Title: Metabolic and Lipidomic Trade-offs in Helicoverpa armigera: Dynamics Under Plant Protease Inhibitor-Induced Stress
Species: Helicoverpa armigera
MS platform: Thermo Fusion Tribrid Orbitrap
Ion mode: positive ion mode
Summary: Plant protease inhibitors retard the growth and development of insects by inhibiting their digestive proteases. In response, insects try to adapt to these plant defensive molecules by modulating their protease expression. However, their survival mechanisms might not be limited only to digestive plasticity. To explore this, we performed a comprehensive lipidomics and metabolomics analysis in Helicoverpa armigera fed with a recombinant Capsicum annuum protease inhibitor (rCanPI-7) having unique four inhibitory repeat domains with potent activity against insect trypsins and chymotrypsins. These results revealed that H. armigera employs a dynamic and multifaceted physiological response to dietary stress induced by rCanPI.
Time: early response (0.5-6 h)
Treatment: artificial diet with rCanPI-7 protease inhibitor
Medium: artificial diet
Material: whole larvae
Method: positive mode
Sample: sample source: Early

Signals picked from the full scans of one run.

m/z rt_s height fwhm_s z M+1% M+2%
261.2213 354 5.3e4 17 - - -
285.2212 354 5.2e4 15 - - -
284.8702 354 4.9e4 126 - - -
296.2301 354 4.6e4 33 - - -
262.8883 354 4.6e4 57 - - -
383.3308 354 4.5e4 33 - - -
483.3835 356 6.1e5 15 1 37 7
273.2213 356 5.6e5 13 1 21 -
447.2694 356 4.2e5 15 1 25 -
591.3638 356 3.4e5 11 1 34 -
1023.7636 356 3.0e5 11 1 78 22
325.2890 356 2.7e5 15 1 29 -
337.2890 356 2.3e5 15 1 35 48
488.3114 356 2.0e5 11 - - -
355.2995 356 1.9e5 13 1 29 -
341.2839 356 1.9e5 15 1 26 -
271.2420 356 1.7e5 15 1 24 -
283.2420 356 1.6e5 13 1 22 -
255.2108 356 1.5e5 15 - - -
323.2733 356 1.2e5 15 - - -
327.3046 356 1.1e5 15 - - -
297.2577 356 1.1e5 13 1 32 -
367.2997 356 1.0e5 15 - - -
743.5197 356 1.0e5 18 1 43 -
281.2264 356 1.0e5 15 - - -
341.3203 356 9.9e4 13 - - -
299.2369 356 9.6e4 15 - - -
295.2420 356 9.4e4 15 - - -
313.2526 356 9.1e4 15 - - -
301.2526 356 8.5e4 15 - - -
443.3919 356 8.5e4 17 - - -
532.4365 356 8.4e4 28 - - -
311.2733 356 8.3e4 15 - - -
275.2370 356 8.2e4 17 - - -
349.2890 356 8.1e4 15 - - -
267.2107 356 7.3e4 13 - - -
259.2056 356 7.2e4 13 - - -
656.4987 356 6.5e4 9 - - -
458.3997 356 5.8e4 11 - - -
804.5546 356 5.7e4 35 - - -
259.2420 356 5.3e4 13 - - -
315.2681 356 4.9e4 11 - - -
1195.6511 356 4.6e4 20 - - -
313.2888 356 4.4e4 11 - - -
241.1951 356 4.2e4 15 - - -
466.3294 358 8.0e5 13 1 26 -
549.3190 358 2.3e5 15 1 24 -
559.4473 358 1.7e5 13 1 26 -
721.5372 358 1.7e5 20 1 52 -
269.2264 358 1.5e5 15 - - -
423.3443 358 1.3e5 13 - - -
607.4575 358 1.3e5 26 1 35 -
589.4468 358 1.3e5 40 - - -
365.3203 358 1.2e5 15 1 31 -
311.1854 358 1.1e5 48 1 22 -
828.5391 358 1.1e5 37 1 59 -
1185.3116 358 1.0e5 17 - - -
1189.9776 358 9.1e4 24 3 119 -
422.2574 358 8.6e4 20 - - -
309.2577 358 8.5e4 13 - - -
510.2936 358 7.3e4 13 - - -
606.4733 358 7.1e4 39 1 48 -
560.4422 358 6.7e4 13 - - -
359.2945 358 5.9e4 15 - - -
353.2837 358 5.9e4 9 - - -
339.3047 358 5.9e4 17 - - -
523.1576 358 5.6e4 24 - - -
417.3364 358 5.6e4 28 - - -
423.3842 358 5.2e4 11 - - -
299.2734 358 5.0e4 9 - - -
611.4889 358 4.8e4 33 - - -
683.4493 358 4.8e4 35 - - -
645.4138 358 4.8e4 35 - - -
667.4902 358 4.6e4 28 - - -
651.4214 360 1.7e5 31 1 42 -
395.2558 360 1.0e5 17 - - -
423.3487 360 8.1e4 7 - - -
921.4902 360 7.0e4 22 1 62 -
854.5535 360 6.2e4 31 - - -
571.3747 360 6.0e4 17 - - -
1184.3091 360 5.8e4 18 3 209 -
565.2933 360 4.8e4 18 - - -
489.3575 360 4.4e4 31 - - -
435.3471 360 4.3e4 39 - - -
527.3369 362 7.5e5 15 1 34 5
546.4521 362 4.9e5 28 1 39 9
1184.9778 362 1.2e5 18 1 24 -
625.3652 362 6.8e4 15 - - -
725.5091 362 5.8e4 20 - - -
1185.6460 362 5.2e4 22 - - -
1191.9709 362 5.2e4 17 - - -
1192.3047 362 4.9e4 18 - - -
678.4948 362 4.9e4 31 - - -
685.5160 364 1.7e5 22 1 57 15
1008.6603 364 1.7e5 11 1 54 -
701.5109 364 1.1e5 18 1 55 -
609.4737 364 5.6e4 39 - - -
373.2325 364 4.9e4 30 - - -
562.4834 365 8.4e5 13 1 37 8
468.3451 365 3.1e5 15 1 25 -
